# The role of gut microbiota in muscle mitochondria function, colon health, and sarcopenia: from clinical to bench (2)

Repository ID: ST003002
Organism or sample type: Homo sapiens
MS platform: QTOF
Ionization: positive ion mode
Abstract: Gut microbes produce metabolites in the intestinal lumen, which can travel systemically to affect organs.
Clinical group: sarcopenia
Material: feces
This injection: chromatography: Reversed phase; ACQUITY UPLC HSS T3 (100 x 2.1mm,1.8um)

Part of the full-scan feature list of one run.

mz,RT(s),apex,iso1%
404.204,299,4.8e2,-
382.222,299,4.7e2,-
223.132,300,2.9e2,-
198.149,302,7.8e2,-
237.148,302,5.6e2,-
363.176,302,3.3e2,-
265.141,302,5.9e2,-
186.119,302,5.5e2,-
309.205,303,8.9e2,-
623.342,303,7.7e2,45
193.122,303,6.4e2,-
293.136,303,5.6e2,-
99.979,303,4.1e2,-
235.131,303,7.0e2,-
225.148,303,6.9e2,-
267.121,303,3.9e2,-
127.075,303,3.8e2,-
253.180,303,3.2e2,-
307.189,304,6.0e2,-
211.169,304,4.8e2,-
99.044,304,4.5e2,-
323.185,304,5.7e2,-
565.336,304,3.8e2,-
339.178,304,2.9e2,-
290.196,304,2.8e2,-
503.261,305,1.5e3,28
95.049,305,3.2e2,-
180.102,305,3.1e2,-
367.209,305,6.0e2,-
227.164,305,4.5e2,-
297.167,305,3.9e2,-
283.189,305,3.5e2,-
337.163,306,3.1e2,-
351.214,306,2.8e2,-
253.142,306,5.9e2,-
277.141,306,3.5e2,-
221.116,306,3.5e2,-
251.126,306,3.4e2,-
381.310,307,8.8e2,-
342.227,307,5.2e2,-
406.219,307,4.9e2,-
384.238,307,4.2e2,-
196.097,307,4.0e2,-
113.060,307,4.0e2,-
363.178,307,3.8e2,-
315.122,307,1.6e3,-
655.368,307,1.2e3,40
353.078,307,7.6e2,-
426.274,307,5.2e2,-
297.112,307,4.7e2,-
332.149,307,4.3e2,-
375.189,307,3.3e2,-
452.310,307,3.2e2,-
337.104,308,6.3e2,-
305.181,308,3.5e2,-
547.327,308,9.9e2,38
487.203,308,4.5e2,-
409.255,308,4.2e2,-
130.159,308,4.2e2,-
465.223,308,4.0e2,-
643.190,308,3.7e2,-
306.092,309,1.4e3,-
162.031,309,1.4e3,-
98.070,309,1.1e3,-
114.064,309,6.1e2,-
146.071,309,3.9e2,-
345.051,309,6.5e2,-
242.130,309,4.9e2,-
413.287,310,5.9e2,-
102.969,311,3.2e2,-
95.049,311,3.1e2,-
233.154,311,2.6e2,-
279.157,311,5.3e2,-
338.967,311,5.2e2,-
567.351,311,4.5e2,-
267.157,312,5.2e2,-
175.028,312,3.6e2,-
428.314,312,3.1e2,-
251.125,312,3.0e2,-
381.187,312,2.7e2,-
365.193,312,6.2e2,-
240.987,312,3.4e2,-
99.044,313,3.6e2,-
339.178,313,2.7e2,-
251.163,313,5.7e2,-
347.182,313,4.9e2,-
465.223,313,4.5e2,-
308.110,313,3.9e2,-
187.064,313,3.7e2,-
279.121,313,3.5e2,-
487.205,313,3.5e2,-
565.367,313,2.5e2,-
281.174,314,5.2e2,-
267.195,314,6.9e2,-
346.165,314,4.4e2,-
409.255,314,3.3e2,-
259.940,314,2.7e2,-
291.157,315,2.3e2,-
321.169,315,4.8e2,-
383.203,315,4.0e2,-
471.234,315,3.9e2,-
293.136,315,2.9e2,-
307.189,316,7.7e2,-
360.237,316,6.0e2,-
345.144,316,5.3e2,-
328.155,316,4.0e2,-
309.167,316,3.5e2,-
490.351,316,3.4e2,-
470.228,316,3.4e2,-
492.210,316,2.9e2,-
200.164,316,7.3e2,-
433.196,317,5.0e2,-
180.102,317,4.9e2,-
266.102,317,6.5e2,-
95.085,317,5.2e2,-
323.184,318,7.4e2,-
309.087,318,6.1e2,-
127.076,318,3.6e2,-
428.315,318,4.1e2,-
397.183,318,3.2e2,-
330.169,319,6.4e2,-
370.163,319,3.5e2,-
348.180,319,1.0e3,-
377.280,319,5.2e2,-
155.038,319,4.4e2,-
237.040,319,3.8e2,-
99.979,319,3.6e2,-
82.998,319,3.3e2,-
235.171,319,2.8e2,-
357.178,320,8.3e2,-
81.070,320,5.4e2,-
347.011,321,5.5e2,-
222.147,321,4.7e2,-
317.247,321,4.5e2,-
189.023,321,1.2e3,-
271.025,321,8.1e2,-
266.102,321,3.8e2,-
481.279,322,6.2e2,-
503.261,322,4.6e2,-
571.323,323,9.2e2,37
448.305,323,9.2e2,-
430.188,323,7.3e2,-
488.336,323,6.3e2,-
492.358,323,3.3e2,-
193.121,323,4.0e2,-
570.309,323,3.9e2,-
181.122,323,3.1e2,-
86.096,324,3.9e2,-
547.326,324,3.8e2,-
607.301,324,3.3e2,-
291.195,324,2.7e2,-
216.196,324,6.3e2,-
372.178,325,6.0e2,-
321.169,325,3.7e2,-
332.185,325,1.6e3,-
207.158,325,3.0e2,-
187.064,326,3.6e2,-
412.320,327,4.0e2,-
251.126,327,2.9e2,-
443.315,327,4.0e2,-
573.339,327,3.7e2,-
213.148,328,9.0e2,-
290.196,328,7.7e2,-
401.208,328,2.9e2,-
255.159,328,4.2e2,-
269.175,329,3.1e2,-
579.352,329,1.1e3,37
318.227,329,3.8e2,-
259.122,330,3.5e2,-
334.294,330,5.3e2,-
327.168,331,4.1e2,-
323.194,331,1.3e3,-
305.185,331,1.3e3,32
794.528,331,1.2e3,43
182.117,331,1.2e3,-
629.389,331,7.6e2,-
181.108,331,5.5e2,-
274.144,331,5.4e2,-
122.096,331,5.0e2,-
430.331,332,1.7e3,29
796.543,332,5.2e2,-
345.156,332,5.2e2,-
345.177,332,3.4e2,-
581.368,333,9.2e2,38
395.290,335,5.6e2,-
211.133,336,8.2e2,-
241.105,336,5.3e2,-
251.125,336,4.0e2,-
414.335,336,4.7e2,-
305.183,337,1.1e3,-
210.112,337,4.4e2,-
175.028,337,2.8e2,-
448.341,337,2.6e2,-
337.212,337,1.9e3,-
359.194,337,1.0e3,-
427.266,337,5.6e2,-
253.142,337,3.3e2,-
93.058,338,4.0e2,-
256.964,339,1.7e3,-
130.023,339,1.2e3,-
111.000,339,4.3e2,-
80.948,340,2.4e2,-
309.167,340,4.0e2,-
367.209,340,4.0e2,-
225.149,340,2.8e2,-
207.137,341,5.1e2,-
396.326,341,4.2e2,-
241.180,341,3.7e2,-
341.193,341,2.8e2,-
175.028,341,2.4e2,-
251.163,342,3.8e2,-
307.152,342,3.7e2,-
361.285,342,6.3e2,-
239.163,342,5.3e2,-
411.270,342,4.0e2,-
398.341,343,1.5e3,33
397.211,343,6.4e2,-
337.162,343,3.3e2,-
207.158,343,2.9e2,-
237.148,343,4.0e2,-
233.154,343,2.7e2,-
249.147,344,1.1e3,-
420.227,344,5.7e2,-
261.101,344,2.9e2,-
383.326,344,8.7e2,-
349.162,344,7.5e2,-
277.143,344,5.0e2,-
639.337,344,2.5e2,-
220.094,345,5.4e2,-
204.098,345,1.3e3,-
307.189,345,6.6e2,-
353.230,345,3.0e2,-
529.889,346,3.2e2,-
335.160,346,3.5e2,-
94.040,347,5.3e2,-
186.119,347,3.9e2,-
247.168,347,3.1e2,-
209.153,348,7.9e2,-
127.076,348,3.5e2,-
225.148,348,3.1e2,-
227.164,348,9.1e2,-
409.255,348,6.4e2,-
267.157,348,4.3e2,-
107.967,348,4.1e2,-
265.141,348,3.0e2,-
426.336,349,7.6e2,-
279.157,349,5.8e2,-
300.217,349,5.2e2,-
225.185,349,3.9e2,-
240.987,349,3.6e2,-
383.203,349,3.4e2,-
321.168,349,6.6e2,-
221.153,349,5.6e2,-
436.222,349,3.7e2,-
295.151,349,2.5e2,-
130.159,350,3.9e2,-
414.337,350,3.6e2,-
432.346,350,3.3e2,-
643.331,350,2.7e2,-
275.175,351,4.1e2,-
597.354,351,3.9e2,-
451.266,351,8.1e2,-
625.357,351,4.0e2,-
299.128,352,3.9e2,-
529.890,352,2.7e2,-
283.190,352,5.2e2,-
353.230,353,4.5e2,-
455.297,353,4.1e2,-
253.180,353,2.7e2,-
309.167,354,2.8e2,-
281.173,356,6.9e2,-
259.145,357,4.2e2,-
504.331,357,1.0e3,40
611.342,357,6.3e2,-
261.101,357,2.7e2,-
360.216,359,3.6e2,-
353.230,359,2.8e2,-
305.172,360,1.1e3,-
325.199,360,6.0e2,-
187.064,360,2.7e2,-
321.168,360,2.6e2,-
318.227,360,6.6e2,-
349.198,360,5.9e2,-
247.169,360,5.8e2,-
186.119,360,3.4e2,-
311.221,360,2.7e2,-
323.183,361,9.2e2,-
95.085,361,3.9e2,-
341.193,361,3.8e2,-
214.180,361,2.9e2,-
470.264,363,1.0e3,-
265.179,363,9.9e2,-
397.228,363,8.3e2,-
293.172,363,3.7e2,-
235.131,363,3.2e2,-
378.248,363,4.0e2,-
297.242,363,2.9e2,-
223.169,364,5.1e2,-
275.175,364,4.6e2,-
471.266,364,3.0e2,-
180.102,365,6.7e2,-
545.122,365,4.0e2,-
381.310,365,9.9e2,-
321.167,365,2.6e2,-
358.201,366,5.2e2,-
451.266,366,3.3e2,-
311.221,366,3.2e2,-
383.203,366,3.0e2,-
448.326,367,1.8e3,-
195.138,367,8.9e2,-
469.256,367,4.9e2,-
290.175,367,4.6e2,-
235.169,367,5.5e2,-
241.180,367,5.2e2,-
293.005,367,4.4e2,-
597.353,367,2.9e2,-
328.154,368,3.9e2,-
225.148,368,3.8e2,-
593.331,368,3.4e2,-
173.060,369,4.2e2,-
325.162,369,4.1e2,-
261.101,369,2.9e2,-
338.967,369,6.9e2,-
95.085,369,3.8e2,-
107.967,369,3.6e2,-
280.131,370,5.9e2,-
303.134,370,4.2e2,-
383.203,370,3.1e2,-
300.159,370,5.1e2,-
99.980,370,2.7e2,-
355.245,371,1.2e3,-
81.070,371,3.5e2,-
301.154,372,1.6e3,27
222.170,373,1.1e3,-
145.123,373,5.3e2,-
306.086,373,5.3e2,-
385.114,373,4.6e2,-
303.111,374,1.9e3,-
89.059,374,8.6e2,-
287.133,374,4.3e2,-
302.174,375,5.3e2,-
360.216,376,7.0e2,-
400.209,376,4.0e2,-
250.112,376,5.9e2,-
414.336,380,7.3e2,-
318.227,380,3.3e2,-
187.064,380,2.8e2,-
107.070,381,3.0e2,-
229.138,381,2.9e2,-
230.248,381,1.6e3,-
277.183,381,6.4e2,-
529.889,381,3.7e2,-
330.169,381,3.2e2,-
256.263,382,4.1e2,-
227.164,382,3.3e2,-
430.331,382,5.5e2,-
233.105,382,5.2e2,-
228.149,383,8.9e2,-
99.979,383,3.0e2,-
430.367,384,4.3e2,-
335.219,384,7.2e2,-
591.316,384,6.4e2,-
332.186,385,8.2e2,-
356.146,385,4.4e2,-
449.250,385,3.1e2,-
302.138,385,1.2e3,-
453.281,385,3.9e2,-
334.294,385,3.3e2,-
406.352,386,1.2e3,-
367.208,386,3.7e2,-
340.154,387,7.7e2,-
181.122,387,3.3e2,-
407.240,387,2.9e2,-
80.948,387,2.8e2,-
290.269,388,7.7e2,-
418.212,388,8.3e2,-
281.173,388,3.8e2,-
360.237,389,4.0e2,-
267.195,389,3.4e2,-
360.120,389,3.8e2,-
241.179,390,4.7e2,-
229.140,391,3.8e2,-
533.344,391,4.2e2,-
207.158,391,2.5e2,-
295.227,392,1.2e3,-
409.255,392,3.9e2,-
209.153,392,3.3e2,-
383.198,393,4.2e2,-
354.300,393,7.8e2,-
263.162,393,5.8e2,-
391.245,393,3.3e2,-
325.199,393,2.8e2,-
293.210,394,7.5e2,-
236.237,394,5.0e2,-
311.221,394,4.8e2,-
328.248,394,7.5e2,-
446.309,394,3.9e2,-
233.153,394,3.3e2,-
472.341,395,1.7e3,34
343.295,395,4.1e2,-
